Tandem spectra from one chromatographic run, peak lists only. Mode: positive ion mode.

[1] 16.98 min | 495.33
mz,intensity
104.1073,54
184.0731,100
478.3285,11

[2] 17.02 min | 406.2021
mz,intensity
212.1180,100
213.1211,14
281.1893,4
313.1433,9
406.2023,25

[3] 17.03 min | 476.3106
mz,intensity
104.1073,9
419.2527,100
420.2566,23

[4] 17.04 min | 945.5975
mz,intensity
70.0536,3
92.0991,16
125.1265,3
241.1848,4
510.1814,4
545.5224,4
610.9020,4
832.5103,7
945.5972,100

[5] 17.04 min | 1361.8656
mz,intensity
110.1407,2
121.9979,1
133.9523,2
185.1707,2
513.3395,3
675.4045,6
709.4509,18
710.4556,2
871.5198,3
983.5287,2
1165.7522,2
1361.8682,100

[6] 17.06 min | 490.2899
mz,intensity
120.9662,7
327.2888,13
429.2370,19
430.2397,4
447.2474,100
448.2511,26
490.2880,9

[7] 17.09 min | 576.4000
mz,intensity
81.0702,24
83.0860,19
89.0601,47
95.0859,37
97.1016,15
104.1071,27
109.1016,25
117.0547,7
121.1013,9
123.1167,17
129.0545,45
133.0857,64
135.1166,6
149.1324,8
177.1119,25
184.0731,33
205.1072,14
227.1288,7
239.2367,15
265.2521,15
277.2157,15
343.3354,43
344.3393,6
435.3826,100
436.3852,39
473.2615,29
518.3195,17
541.3401,6

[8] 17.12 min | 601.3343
mz,intensity
89.0602,4
95.0859,5
155.0102,24
341.3043,100
342.3078,24

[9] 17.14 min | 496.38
mz,intensity
104.1073,47
184.0731,100
185.0769,5
478.3286,9

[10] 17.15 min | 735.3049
mz,intensity
97.0287,44
184.0734,7
237.0101,92
238.0130,5
327.2889,22
329.0574,39
330.0191,5
391.0096,40
392.0208,5
408.2237,5
409.0234,100
410.0273,5
545.9983,5
583.9427,5
735.3036,7

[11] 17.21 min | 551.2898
mz,intensity
104.1074,11
184.0730,29
533.2789,100
534.2811,34
551.2874,37

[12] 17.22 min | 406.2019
mz,intensity
212.1179,100
213.1213,12
313.1452,7
365.2070,5
406.2018,26

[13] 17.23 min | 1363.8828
mz,intensity
513.3407,5
677.4268,7
678.4315,3
693.4264,3
709.4482,26
710.4504,7
873.5364,4
1167.7765,3
1168.7852,1
1361.8567,1
1363.8817,100

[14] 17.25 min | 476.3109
mz,intensity
89.0602,5
104.1074,8
363.1700,5
419.2527,100
420.2568,23
440.3231,10

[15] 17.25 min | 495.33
mz,intensity
104.1073,49
184.0732,100
339.2890,6
478.3287,10

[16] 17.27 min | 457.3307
mz,intensity
143.0854,5
157.1010,4
171.1166,15
185.0961,6
185.1321,7
195.1166,12
213.1271,100
214.1305,15
231.1375,10
249.1477,5
287.1636,15
337.2155,4
421.3069,7
439.3200,58
440.3232,22

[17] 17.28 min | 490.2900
mz,intensity
120.9662,6
164.0079,5
327.2898,15
429.2371,22
431.2544,6
433.2698,5
440.3230,5
447.2477,100
448.2511,24
490.2896,13

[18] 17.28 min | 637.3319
mz,intensity
265.0074,4
283.0185,100
284.0222,6
355.3202,35
356.3245,10
359.2573,6
637.3344,4

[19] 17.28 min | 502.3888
mz,intensity
213.1269,38
214.1305,6
231.1385,6
287.1634,7
313.2729,13
421.3094,7
439.3200,100
440.3232,38
445.2316,6

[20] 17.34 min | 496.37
mz,intensity
104.1073,46
184.0731,100
185.0768,5
325.2733,4
478.3286,8

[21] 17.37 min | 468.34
mz,intensity
104.1072,11
155.0101,5
296.2945,6
327.2887,100
328.2921,23
407.2554,4
468.3435,8

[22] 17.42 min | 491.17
mz,intensity
72.0815,4
120.9663,4
168.0782,8
327.2897,5
363.1703,11
419.2344,9
429.2366,17
430.2410,6
431.2539,7
433.2692,6
447.2478,83
448.2521,23
449.2555,5
491.1673,100

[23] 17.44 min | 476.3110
mz,intensity
72.0814,5
104.1074,6
363.1731,10
419.2525,100
420.2561,19

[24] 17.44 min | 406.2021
mz,intensity
124.0062,4
212.1180,100
213.1213,12
313.1443,7
406.2023,26

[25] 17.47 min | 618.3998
mz,intensity
267.1222,97
268.1254,13
323.1847,100
324.1881,18
341.3049,4
415.1742,47
416.1773,11
433.1856,10
471.2372,28
472.2406,7
527.2999,30
528.3041,10

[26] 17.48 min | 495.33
mz,intensity
104.1073,48
184.0732,100
339.2887,7
478.3286,9

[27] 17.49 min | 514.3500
mz,intensity
104.0709,100
325.2725,12
514.3534,22

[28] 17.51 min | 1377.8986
mz,intensity
99.9458,1
104.1082,1
108.9642,1
139.1683,1
245.7853,1
423.3184,1
513.3415,1
617.6697,1
691.4372,7
709.4507,14
710.4487,2
761.8445,1
881.9449,1
887.5411,1
962.5503,1
1377.8992,100

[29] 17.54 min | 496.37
mz,intensity
104.1073,48
184.0731,100
185.0766,5
325.2731,4
478.3278,8

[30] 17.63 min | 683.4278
mz,intensity
341.2076,17
363.1882,9
364.1936,5
365.2080,100
366.2118,20

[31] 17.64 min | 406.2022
mz,intensity
195.0918,5
211.1484,7
212.1180,100
213.1211,13
313.1442,8
406.2023,24

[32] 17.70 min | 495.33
mz,intensity
104.1073,50
184.0731,100
478.3296,10

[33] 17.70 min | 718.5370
mz,intensity
58.0659,13
67.0548,8
71.0862,7
81.0703,13
83.0860,10
85.1019,4
95.0859,15
97.1015,4
109.1016,11
135.1171,4
239.2363,4
563.5029,100
564.5061,45
576.5058,21
577.5149,24
578.5187,7

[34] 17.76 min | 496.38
mz,intensity
104.1073,49
184.0731,100
185.0766,5
325.2729,4
478.3280,7

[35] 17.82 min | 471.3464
mz,intensity
95.0859,5
109.1014,5
151.0755,5
213.1272,6
227.1425,7
239.1432,9
245.1534,5
247.1317,6
257.1534,17
273.1482,6
275.1635,100
276.1672,16
435.3256,9
453.3360,10
471.3474,26

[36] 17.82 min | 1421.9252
mz,intensity
103.0181,1
149.1882,1
202.9639,1
321.0755,1
495.3301,2
513.3408,3
673.4654,3
709.4490,17
710.4562,3
735.4716,7
869.5810,2
1093.0902,2
1181.7944,5
1182.8040,2
1359.9279,24
1360.9238,19
1421.9248,100

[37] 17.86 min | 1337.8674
mz,intensity
153.0045,4
197.2383,4
453.3411,5
518.9617,4
558.2214,4
651.4092,7
659.8839,4
662.5527,4
709.4547,15
909.7882,4
993.4976,4
1138.7817,4
1337.8674,100

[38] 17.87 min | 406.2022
mz,intensity
195.0899,4
211.1478,7
212.1178,100
213.1214,13
313.1447,9
406.2021,24

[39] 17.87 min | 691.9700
mz,intensity
109.1015,7
121.1011,5
135.1159,5
223.1696,14
549.4874,100
550.4910,98
551.4927,25

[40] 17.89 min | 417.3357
mz,intensity
81.0704,7
89.0603,4
92.0996,8
95.0857,14
97.0652,100
99.0808,7
109.0650,90
109.1013,15
123.0812,7
127.1118,16
135.1174,6
159.1166,13
161.1320,5
177.1644,4
201.1638,4
253.1936,5
271.2057,13
273.2587,5
283.2410,5
381.3126,31
382.3184,14
399.3274,39
417.3391,70

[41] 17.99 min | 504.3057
mz,intensity
120.9661,5
327.2891,15
429.2363,21
430.2408,4
447.2472,100
448.2505,20

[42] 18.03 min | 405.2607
mz,intensity
212.1179,81
223.1301,100
224.1333,11
313.1436,8

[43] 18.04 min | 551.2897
mz,intensity
85.0292,20
89.0604,5
92.0994,6
184.0733,12
533.2795,100
534.2823,33
551.2856,27

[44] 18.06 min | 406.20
mz,intensity
195.0915,4
212.1179,100
213.1211,13
223.1301,99
224.1337,15
301.2518,9
313.1450,7
406.2020,52

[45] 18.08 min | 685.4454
mz,intensity
91.0578,15
109.1015,5
167.1058,18
223.0637,17
261.8905,4
285.0091,20
299.0604,27
355.0695,100
356.0718,5
371.0998,5
373.0773,9

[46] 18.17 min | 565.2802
mz,intensity
51.9318,1
89.0600,3
126.9948,2
133.0644,2
146.0556,2
177.0217,2
184.0733,11
187.1458,2
257.2588,2
412.7726,2
565.2793,100

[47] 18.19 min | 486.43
mz,intensity
74.0606,100
313.2726,40
314.2760,6
362.2636,4
469.3279,4
486.4305,35

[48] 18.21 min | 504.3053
mz,intensity
120.9659,6
327.2886,10
429.2381,24
447.2473,100
448.2498,25

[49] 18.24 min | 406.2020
mz,intensity
69.0454,16
212.1180,100
213.1211,14
313.1433,8
319.1872,9
406.2026,26

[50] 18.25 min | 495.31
mz,intensity
104.1073,52
184.0731,100
478.3278,10
495.3033,50

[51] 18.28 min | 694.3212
mz,intensity
69.0707,4
105.0335,5
149.0231,44
191.1064,100
192.1095,13
235.0959,34
321.1689,34
425.1948,21

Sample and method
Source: Theonella swinhoei
Acquired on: Q Exactive
Preparation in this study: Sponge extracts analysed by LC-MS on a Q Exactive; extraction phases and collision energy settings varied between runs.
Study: Theonella swinhoei (white chemotype)
MassIVE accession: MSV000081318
